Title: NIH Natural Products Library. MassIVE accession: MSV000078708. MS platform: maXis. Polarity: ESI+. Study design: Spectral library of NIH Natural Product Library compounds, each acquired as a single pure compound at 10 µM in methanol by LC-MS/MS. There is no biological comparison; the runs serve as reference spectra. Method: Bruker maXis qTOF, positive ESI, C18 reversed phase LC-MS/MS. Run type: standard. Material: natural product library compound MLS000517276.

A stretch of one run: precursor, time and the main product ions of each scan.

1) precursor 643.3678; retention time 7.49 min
641.3271	40
392.3130	80
391.3079	100
312.2875	50
285.2798	43
284.8866	41
283.2585	72
243.9423	52
155.0065	50
153.0084	49
138.0131	43
137.0101	78
121.0139	63
105.0733	41

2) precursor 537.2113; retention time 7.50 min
535.4663	56
495.9661	58
447.9280	62
435.7044	100
388.8698	71
383.2075	73
371.1635	69
282.2859	65
268.0511	67
254.8704	58
254.2798	71
227.2441	64
184.8825	73
128.9547	87

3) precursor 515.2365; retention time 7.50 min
513.4706	28
513.2767	38
418.7361	23
403.3030	27
209.0751	27
185.8960	23
184.8906	30
145.0184	34
143.0151	100
140.1821	30
133.0320	32
115.0237	66
104.9979	30
103.0290	24

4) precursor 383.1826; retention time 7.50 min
352.1796	100
310.1334	62
194.1093	9
182.8880	53
165.0536	56
109.0997	69
95.0039	98

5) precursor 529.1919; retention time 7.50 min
525.4138	64
525.3408	100
283.2732	71
253.0499	66
226.9502	96
217.1050	73
185.8906	64
177.0887	68
164.0809	66
161.0258	89
143.0122	71
142.9384	68
124.1080	75
105.0020	68

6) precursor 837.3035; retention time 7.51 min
834.5735	76
808.0127	71
559.0421	68
502.8868	63
347.8454	63
321.8612	71
256.9016	73
251.1854	65
226.9483	75
214.0251	67
184.8911	79
171.1224	100
158.9665	89
133.0894	81

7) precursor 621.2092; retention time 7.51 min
579.3239	75
505.2775	72
408.2785	67
395.1787	84
366.1537	85
332.8256	85
331.2009	89
242.9537	95
240.9550	67
216.2086	100
197.9743	79
175.0763	95
173.1513	66
116.0570	77

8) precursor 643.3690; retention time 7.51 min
641.4586	37
484.7805	53
414.3492	42
374.2951	35
307.1195	35
283.2583	59
256.2354	41
255.2010	41
231.1460	39
202.1575	35
139.0228	51
122.0193	54
121.0155	100
118.9956	38

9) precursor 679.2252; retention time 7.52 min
677.4678	65
677.4350	100
558.7880	59
520.1351	62
497.1192	62
489.3398	59
383.8935	66
336.8644	61
333.1197	55
204.9602	62
200.9482	61
184.8917	66
172.1340	92
135.0112	69

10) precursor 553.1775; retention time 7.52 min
551.6297	73
551.4196	36
551.3651	34
550.6208	78
304.3181	33
298.3438	100
267.9175	33
198.9837	33
186.8768	36
184.8906	46
182.8961	32
157.1000	28
133.9771	30
101.0607	28

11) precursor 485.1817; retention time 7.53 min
483.2842	84
483.2173	95
474.9145	91
450.4419	62
447.0732	91
443.3316	55
363.0222	64
362.8933	84
361.0681	55
244.9973	89
206.9165	64
186.0126	71
184.8913	64
116.0569	100

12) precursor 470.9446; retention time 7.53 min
468.5170	40
429.2764	54
366.2679	39
306.9834	54
304.1480	29
292.7097	34
227.8235	36
187.0619	48
184.8960	44
172.1141	100
132.9975	48
129.9834	54
128.1490	47
116.0508	54

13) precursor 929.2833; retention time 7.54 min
632.0118	17
569.3666	20
539.4093	29
537.3881	22
522.2114	19
417.1789	16
416.1991	27
415.1870	100
415.1111	18
401.9451	21
315.2328	16
243.9392	16
228.1871	18
172.1133	32

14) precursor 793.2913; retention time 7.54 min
763.7334	62
731.5999	65
701.8960	93
682.8184	68
591.4169	67
547.1811	73
537.3978	67
406.3182	72
381.0676	65
277.0769	100
271.2014	87
254.8672	60
252.8771	65
137.0702	72

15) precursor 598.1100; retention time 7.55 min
596.3018	14
595.3934	20
372.1769	17
324.1028	16
292.1459	32
268.1568	13
267.1478	23
220.0949	14
189.1147	27
188.1164	21
184.8919	13
172.0968	13
146.0967	22
105.0335	100

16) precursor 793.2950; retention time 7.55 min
711.3777	54
537.3865	100
426.2597	61
396.8505	59
382.2112	56
371.1518	56
369.8040	67
308.9362	52
277.1767	58
265.1721	53
258.0132	61
226.9589	61
158.9642	51
129.9875	53

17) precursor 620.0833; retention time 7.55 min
618.3824	80
526.4550	57
486.3555	58
434.1914	45
433.1834	91
351.1610	47
314.1245	46
313.1730	45
282.8818	45
219.0038	47
210.1016	100
209.0753	52
208.9833	49
189.0573	48

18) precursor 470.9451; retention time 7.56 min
469.3451	33
469.2546	45
468.5607	52
415.3063	28
385.2131	34
350.0840	33
287.1389	6
250.0734	39
229.9224	57
222.9560	41
174.1140	63
172.1147	100
129.9920	66
116.0464	37

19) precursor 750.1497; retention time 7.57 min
748.5321	7
713.3748	6
712.3743	17
711.3815	39
710.3845	62
709.3780	100
695.3522	13
694.3660	10
693.3476	24
653.2969	8
631.4285	9
315.0605	6
206.1134	5
184.8861	7

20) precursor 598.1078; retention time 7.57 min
596.4025	29
595.4056	29
595.3721	18
326.1466	18
293.1447	22
292.1476	31
268.1552	21
267.1507	24
243.9554	18
227.1187	20
188.1169	33
173.1043	23
143.0149	18
105.0344	100

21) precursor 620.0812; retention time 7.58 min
613.6164	29
554.8443	29
443.7812	29
435.1936	51
433.1884	100
382.3011	36
308.8072	40
284.2965	29
218.2154	29
210.0971	30
201.1687	29
187.0787	39
123.1280	37
105.0337	35

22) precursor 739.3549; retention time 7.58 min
737.4999	9
676.7178	5
666.4385	5
383.3049	11
382.3001	35
382.1260	7
381.2978	100
377.0734	5
367.3475	5
237.2318	6
207.0660	6
157.0056	5
147.0294	5
127.9354	5

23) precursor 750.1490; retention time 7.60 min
713.3953	6
712.3854	18
711.3788	32
710.3819	31
709.3785	100
695.3260	8
694.3472	8
693.3385	9
655.3126	6
631.4438	6
487.1786	5
441.2935	8
410.8202	6
331.1414	5

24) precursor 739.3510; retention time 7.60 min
737.5126	26
736.6641	9
736.3887	9
712.4500	9
431.2295	12
383.2833	9
383.2577	9
382.3015	47
381.2990	100
379.1316	12
329.2589	10
286.2524	10
278.1947	9
227.1273	10

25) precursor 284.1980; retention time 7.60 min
265.1039	70
243.2560	100
183.0685	80
149.1313	80

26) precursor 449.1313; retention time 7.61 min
447.2860	39
446.3459	25
413.8553	11
405.2561	29
405.0798	27
402.2767	37
384.4555	19
381.2941	100
368.4310	11
351.1944	53
184.8934	65
158.9641	35
149.0244	38
137.0171	44

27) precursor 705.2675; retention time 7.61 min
703.5035	100
702.4503	72
669.4310	43
661.4578	57
641.7060	60
622.3677	41
591.3992	63
369.2873	45
363.9256	46
300.1490	42
251.1540	54
226.9413	46
175.9518	51
165.0563	39

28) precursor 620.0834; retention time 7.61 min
618.4702	58
617.4095	58
554.3559	62
537.3746	55
381.2894	85
371.1535	100
337.3616	54
315.1871	54
311.2808	57
261.0977	55
260.9176	62
245.8923	57
169.0123	57
115.1113	54

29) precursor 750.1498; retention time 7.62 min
713.4031	5
712.3818	22
711.3794	52
710.3875	55
709.3788	100
696.3621	9
695.3504	8
694.3492	6
693.3517	18
654.3234	6
413.2561	5
387.2217	8
385.2298	8
359.2967	7

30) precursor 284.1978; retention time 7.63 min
282.1890	24
270.1210	59
253.1734	87
244.1103	89
203.8590	100

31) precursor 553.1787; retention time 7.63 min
550.6326	100
519.3456	24
506.2890	17
385.3221	17
372.1611	17
357.1496	16
330.1586	22
298.3369	22
241.1033	16
205.1511	17
184.8933	17
129.9828	18
115.9562	16
106.0693	19

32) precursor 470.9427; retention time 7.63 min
469.2917	47
463.5503	36
439.3012	27
426.4154	41
368.2971	27
295.0913	43
289.1183	58
186.9449	53
173.1172	51
172.1162	96
165.0997	34
134.9996	54
116.0512	100

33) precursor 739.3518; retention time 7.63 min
737.4884	53
735.4874	28
707.9678	25
677.7056	25
591.4122	28
571.3488	25
388.8541	24
385.2303	46
383.3088	25
382.2946	47
381.2958	100
302.2074	23
197.9743	26
158.9640	26

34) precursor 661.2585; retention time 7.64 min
617.4667	64
551.2906	60
531.3292	100
398.2787	60
375.9296	81
367.1294	71
356.9917	93
320.8576	71
301.2153	60
239.0927	71
185.8906	78
184.8902	64
174.1375	71
158.9665	66

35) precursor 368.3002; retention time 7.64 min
348.1722	43
324.3200	100
279.9834	5
275.8030	37
263.0501	34
235.1911	37
184.8922	48
167.2137	37

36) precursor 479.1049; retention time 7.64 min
477.3206	98
477.1988	81
473.3805	64
472.7702	45
439.2804	83
371.1636	68
308.7856	70
306.6942	72
253.0626	100
234.0327	60
223.0573	83
188.9915	62
140.0526	43
97.9262	89

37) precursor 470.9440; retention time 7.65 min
469.3706	50
469.2843	52
452.1799	48
371.8925	45
312.1556	56
307.1091	54
270.3206	44
218.0680	70
184.8853	46
181.0169	40
172.1171	89
132.9861	50
118.0488	48
116.0551	100

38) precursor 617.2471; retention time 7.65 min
615.5406	84
615.3550	76
615.1234	80
584.3909	74
538.3900	76
425.9430	74
391.3228	78
291.9000	86
242.8619	96
226.9532	100
206.0215	78
168.9864	88
131.9919	98
107.9676	88

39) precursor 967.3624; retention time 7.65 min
539.3510	64
537.3779	55
475.2791	60
473.8223	60
455.3129	60
449.2644	87
414.0495	71
374.2913	55
371.1674	60
338.2138	73
320.8625	100
298.7850	53
277.1665	83
227.9558	55

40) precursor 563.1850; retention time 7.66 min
561.3951	100
561.1288	47
560.4082	56
496.3342	67
479.2837	51
369.2107	44
361.2120	62
346.7995	47
233.1870	51
182.9392	43
158.9615	43
156.1411	59
155.0636	52
133.0825	55

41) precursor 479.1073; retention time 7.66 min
447.6878	67
412.7058	93
406.2379	57
393.2817	76
364.1721	81
325.2406	74
268.9642	63
251.0500	78
206.8707	70
184.8987	76
158.9664	80
147.0748	100
122.0919	100
107.9675	70

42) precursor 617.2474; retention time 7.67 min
615.5439	79
615.4407	65
615.3957	69
590.8306	65
497.3631	81
442.8330	77
339.8700	94
295.1425	100
262.1723	77
247.0576	67
216.9202	87
175.1157	98
143.9992	81
133.1054	88

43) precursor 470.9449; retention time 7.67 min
468.2886	19
350.2064	20
329.9740	18
316.1451	15
270.0228	18
252.0377	16
209.0175	17
173.1172	18
172.1165	100
158.0093	17
132.9883	27
117.0475	20
116.0509	67
102.8856	17

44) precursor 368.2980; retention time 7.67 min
296.3301	65
284.2924	71
238.2961	73
210.1210	76
185.0015	100
184.8851	96
156.1410	56
156.0788	98
145.8681	24
143.9061	33
137.0608	16
133.1100	87
130.9238	84

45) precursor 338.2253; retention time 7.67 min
322.1468	100
319.1851	65
193.7904	83
184.2092	91
146.1831	11
117.9579	98

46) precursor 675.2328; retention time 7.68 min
657.2257	89
643.4106	100
629.4676	67
525.1581	73
399.2204	87
348.7925	75
343.1287	76
269.8789	82
233.9503	69
199.0651	75
197.0763	80
158.9664	76
156.9877	71
109.0726	80

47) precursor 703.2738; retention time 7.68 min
700.9761	100
699.9865	96
643.4308	59
591.3984	67
579.3305	59
491.5346	72
362.3172	64
362.0975	54
281.2568	54
255.9327	56
240.8437	53
226.9524	98
223.0720	64
107.9655	56

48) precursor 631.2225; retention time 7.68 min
629.4497	72
628.8934	90
628.3944	88
598.8892	72
575.3517	84
547.7399	72
497.3719	100
480.1465	78
393.9135	80
373.1676	72
226.9501	72
201.8689	90
159.9768	82
134.0208	80

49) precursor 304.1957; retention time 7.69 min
291.1282	25
213.2540	38
213.2337	32
212.2321	100
197.1014	35
190.2025	26
173.0045	44

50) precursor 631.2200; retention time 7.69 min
629.3886	82
628.4639	100
628.3891	68
542.2802	65
457.2978	84
381.2849	73
359.8701	68
322.2967	93
311.3049	63
305.1969	76
184.8882	61
158.9638	73
143.0739	79
128.9546	85

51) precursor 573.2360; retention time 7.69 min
551.5424	80
505.0802	69
490.9433	86
409.1230	75
386.6747	71
383.2461	80
373.6712	100
326.1635	75
312.3065	76
251.0968	71
235.1420	69
187.1353	71
159.1420	92
149.0169	71

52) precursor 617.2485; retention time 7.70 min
584.8907	77
501.4324	68
485.2272	100
409.1391	72
387.8183	61
311.3119	72
310.8451	88
297.1219	61
289.1789	77
250.9644	93
242.9361	79
230.1544	67
211.1058	95
186.8865	68

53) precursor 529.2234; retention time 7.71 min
527.3707	100
526.3762	66
526.3032	68
494.3181	68
445.2693	64
445.0132	59
357.0890	86
317.2039	66
290.9991	56
241.2020	69
204.1629	75
194.1118	76
184.8872	64
159.1094	63

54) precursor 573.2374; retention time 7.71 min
571.2958	75
570.4827	68
551.6965	96
519.2045	100
510.7766	89
444.2997	84
407.1849	91
397.3017	77
375.3543	80
371.2321	82
347.7819	68
285.8379	93
185.1259	86
135.1151	95

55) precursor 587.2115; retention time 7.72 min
583.3658	68
559.5734	70
559.4025	70
554.3878	70
515.2484	64
460.0171	89
415.2202	71
388.1240	75
385.1693	100
283.2628	75
282.2722	80
255.2357	71
200.8607	80
163.1006	77

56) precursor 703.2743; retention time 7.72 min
700.9789	72
700.0156	69
591.3752	100
588.1345	64
479.2612	97
357.1567	72
320.8618	66
280.0529	77
252.8375	66
242.9205	89
241.8763	86
237.1084	72
227.1179	69
183.0224	72

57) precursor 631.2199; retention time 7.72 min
629.4222	68
627.8453	89
570.3924	98
563.3886	81
557.7999	84
557.3910	72
532.4576	68
468.2194	75
313.1053	84
284.2552	74
226.0543	100
209.0403	89
184.8958	89
160.0220	93

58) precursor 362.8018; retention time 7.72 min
361.2343	44
361.1813	58
360.1765	32
288.8371	44
269.3101	57
177.8096	33
149.0242	100

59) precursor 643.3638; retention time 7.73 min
641.4154	35
608.5714	30
588.3951	33
471.1783	28
439.1505	37
391.3537	37
391.3063	42
311.3109	34
283.2634	59
267.0872	31
175.1077	29
171.0153	38
155.0064	30
121.0119	100

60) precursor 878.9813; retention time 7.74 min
475.0987	7
474.1029	9
473.1025	44
472.1068	17
471.1046	100
286.0354	6
268.0240	4
172.1151	52
128.1447	5
116.0530	12
